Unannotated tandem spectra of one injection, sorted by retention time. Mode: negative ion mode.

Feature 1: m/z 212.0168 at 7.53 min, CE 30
major, 33-100%	146.0966 148.1122
moderate, 8-33%	92.0493 136.0427 141.0004 156.0116
minor, 0-8%	134.0270

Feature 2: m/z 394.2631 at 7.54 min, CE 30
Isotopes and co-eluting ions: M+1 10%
major, 33-100%	71.9321 334.9720 384.2498

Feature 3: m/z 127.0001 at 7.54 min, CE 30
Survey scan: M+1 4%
major, 33-100%	73.3581 81.8304 97.0414 99.2801 101.3795

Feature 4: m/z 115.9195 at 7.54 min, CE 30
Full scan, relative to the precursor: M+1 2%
major, 33-100%	89.0132 115.9195
moderate, 8-33%	99.9244

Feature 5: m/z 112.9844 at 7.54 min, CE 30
major, 33-100%	78.9823 86.9069 87.8783 96.1326 97.0263 98.1323

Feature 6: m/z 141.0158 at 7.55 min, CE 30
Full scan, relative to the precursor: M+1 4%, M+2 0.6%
major, 33-100%	84.4742 94.4953 108.8686

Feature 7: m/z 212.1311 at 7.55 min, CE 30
major, 33-100%	141.0004 146.0965 148.1122
moderate, 8-33%	92.0493 136.0427 156.0116
minor, 0-8%	134.0270

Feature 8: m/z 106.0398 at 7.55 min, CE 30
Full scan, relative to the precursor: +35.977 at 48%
major, 33-100%	106.0399
minor, 0-8%	78.1014

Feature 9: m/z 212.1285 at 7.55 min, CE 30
major, 33-100%	146.0966 148.1122
moderate, 8-33%	92.0493 136.0427 141.0004 156.0115

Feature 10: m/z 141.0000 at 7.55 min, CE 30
major, 33-100%	72.5792 140.9987

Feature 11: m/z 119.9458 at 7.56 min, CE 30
major, 33-100%	83.2921 101.6659 108.2382

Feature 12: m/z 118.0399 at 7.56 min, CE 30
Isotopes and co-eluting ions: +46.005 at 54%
major, 33-100%	91.0290 118.0393
moderate, 8-33%	100.9250

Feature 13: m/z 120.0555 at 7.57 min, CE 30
major, 33-100%	120.0555
minor, 0-8%	116.3429

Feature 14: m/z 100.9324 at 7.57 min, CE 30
major, 33-100%	99.9246 100.9323

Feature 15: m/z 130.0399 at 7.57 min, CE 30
major, 33-100%	130.0399
moderate, 8-33%	72.4210 87.2616 89.0132 97.7394

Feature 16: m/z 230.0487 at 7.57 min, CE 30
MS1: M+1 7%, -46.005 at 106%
major, 33-100%	87.2526 119.6290 120.7740 132.3680 207.4229 215.6463 215.6699

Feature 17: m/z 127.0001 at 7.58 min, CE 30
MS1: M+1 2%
major, 33-100%	126.9047
moderate, 8-33%	126.9158

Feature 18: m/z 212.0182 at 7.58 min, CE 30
major, 33-100%	146.0964 148.1121
moderate, 8-33%	92.0492 136.0424 141.0003 156.0113

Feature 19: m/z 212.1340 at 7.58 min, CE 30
major, 33-100%	146.0964 148.1122
moderate, 8-33%	92.0492 136.0425 141.0004 156.0114
minor, 0-8%	134.0270 212.1361

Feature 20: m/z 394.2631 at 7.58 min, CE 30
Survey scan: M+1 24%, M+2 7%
major, 33-100%	104.0985 134.0449 219.1267 247.9055

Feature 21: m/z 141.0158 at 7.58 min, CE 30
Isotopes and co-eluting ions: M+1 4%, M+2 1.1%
major, 33-100%	80.9261 141.0197

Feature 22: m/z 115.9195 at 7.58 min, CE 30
major, 33-100%	115.9195
moderate, 8-33%	89.0135 99.9246

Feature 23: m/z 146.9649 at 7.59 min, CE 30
major, 33-100%	74.5054 75.6801 80.9505 95.1010 117.7486 133.3561 136.5909

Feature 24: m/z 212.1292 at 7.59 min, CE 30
major, 33-100%	146.0965 148.1122
moderate, 8-33%	92.0494 136.0427 141.0004 156.0116
minor, 0-8%	134.0272

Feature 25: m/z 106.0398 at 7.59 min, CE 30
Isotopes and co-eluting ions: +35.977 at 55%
major, 33-100%	106.0399
minor, 0-8%	76.0570 90.0080 104.0780

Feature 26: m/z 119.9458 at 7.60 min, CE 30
major, 33-100%	91.8583 107.5210

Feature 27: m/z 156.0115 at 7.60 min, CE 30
major, 33-100%	92.0493 156.0114
minor, 0-8%	79.9800 129.0447

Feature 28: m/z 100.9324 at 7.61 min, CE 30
major, 33-100%	100.9324
minor, 0-8%	83.9289

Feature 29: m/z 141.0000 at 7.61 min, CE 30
major, 33-100%	78.3696

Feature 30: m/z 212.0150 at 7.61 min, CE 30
major, 33-100%	146.0965 148.1122
moderate, 8-33%	92.0493 136.0428 141.0004 156.0113
minor, 0-8%	134.0270

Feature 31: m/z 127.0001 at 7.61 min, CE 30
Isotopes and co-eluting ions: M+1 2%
major, 33-100%	78.7191

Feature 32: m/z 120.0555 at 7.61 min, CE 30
major, 33-100%	120.0553
minor, 0-8%	70.3460 74.5374 83.0073

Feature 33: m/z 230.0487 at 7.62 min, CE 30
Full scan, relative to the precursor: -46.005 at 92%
major, 33-100%	132.2684 142.4127 218.4231 218.4447

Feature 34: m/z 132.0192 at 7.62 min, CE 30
major, 33-100%	77.0130 91.0290
moderate, 8-33%	85.7891 87.5412 116.5850 122.4251

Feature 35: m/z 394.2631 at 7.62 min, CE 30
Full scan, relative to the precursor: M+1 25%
major, 33-100%	215.6604
moderate, 8-33%	71.5141 96.0257 112.2888 149.2540 215.6803 242.4646 307.5113

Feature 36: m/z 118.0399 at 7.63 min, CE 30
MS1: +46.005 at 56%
major, 33-100%	91.0292 118.0401
moderate, 8-33%	100.9247

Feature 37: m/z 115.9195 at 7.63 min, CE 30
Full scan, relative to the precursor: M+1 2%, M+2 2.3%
major, 33-100%	89.0133 115.9198
moderate, 8-33%	99.9249
minor, 0-8%	72.9570

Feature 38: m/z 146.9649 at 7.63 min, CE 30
major, 33-100%	76.6105 116.0639

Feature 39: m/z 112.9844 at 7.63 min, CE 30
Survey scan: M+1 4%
major, 33-100%	70.6741 71.5527 75.1016 75.1169 75.4399 78.9575 80.3906 81.1123 83.8217 86.7691 86.7934 91.2688 92.3433 92.4850 93.3751 94.3240 98.1729 107.2975

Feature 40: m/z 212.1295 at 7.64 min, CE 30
major, 33-100%	146.0965 148.1121
moderate, 8-33%	92.0493 136.0426 141.0004 156.0113
minor, 0-8%	134.0270

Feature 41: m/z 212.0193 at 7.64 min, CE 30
major, 33-100%	146.0965 148.1121
moderate, 8-33%	92.0493 136.0428 141.0005 156.0114
minor, 0-8%	134.0270

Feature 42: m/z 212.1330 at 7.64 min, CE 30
major, 33-100%	146.0965 148.1121
moderate, 8-33%	92.0493 136.0425 141.0003 156.0117

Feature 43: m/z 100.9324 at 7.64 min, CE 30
major, 33-100%	99.9246 100.9324

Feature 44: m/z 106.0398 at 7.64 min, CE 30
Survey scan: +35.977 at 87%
major, 33-100%	106.0399
minor, 0-8%	95.7884

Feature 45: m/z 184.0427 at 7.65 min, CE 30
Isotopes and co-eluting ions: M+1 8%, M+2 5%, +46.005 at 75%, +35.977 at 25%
major, 33-100%	184.0427
moderate, 8-33%	166.0321
minor, 0-8%	76.9685 94.9793 157.0509

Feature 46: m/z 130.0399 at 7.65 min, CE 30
major, 33-100%	130.0398
moderate, 8-33%	70.9579 89.0130

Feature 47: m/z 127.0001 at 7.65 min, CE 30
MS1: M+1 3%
major, 33-100%	103.3394

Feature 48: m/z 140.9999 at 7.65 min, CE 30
major, 33-100%	113.4162 120.3742

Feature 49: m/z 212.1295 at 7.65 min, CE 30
major, 33-100%	146.0965 148.1122
moderate, 8-33%	92.0493 136.0427 141.0004 156.0114

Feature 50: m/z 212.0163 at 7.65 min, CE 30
major, 33-100%	146.0966 148.1122
moderate, 8-33%	92.0493 136.0426 141.0006 156.0117
minor, 0-8%	134.0267

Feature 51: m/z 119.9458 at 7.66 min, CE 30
major, 33-100%	71.1630 72.3077 101.4917

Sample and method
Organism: Homo sapiens
Mass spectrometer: Thermo Q Exactive HF hybrid Orbitrap
Preparation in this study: Cells extracted with methanol/MTBE; reversed-phase CSH C18 UHPLC with Q Exactive HF Orbitrap, positive and negative ESI; MS-DIAL processing.
Run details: genotype: wild type; material: iPSC-derived cardiomyocytes; method: reversed phase C18, negative mode; time: 12 days; mass range: lowmz; treatment: fatty acid supplementation
Title: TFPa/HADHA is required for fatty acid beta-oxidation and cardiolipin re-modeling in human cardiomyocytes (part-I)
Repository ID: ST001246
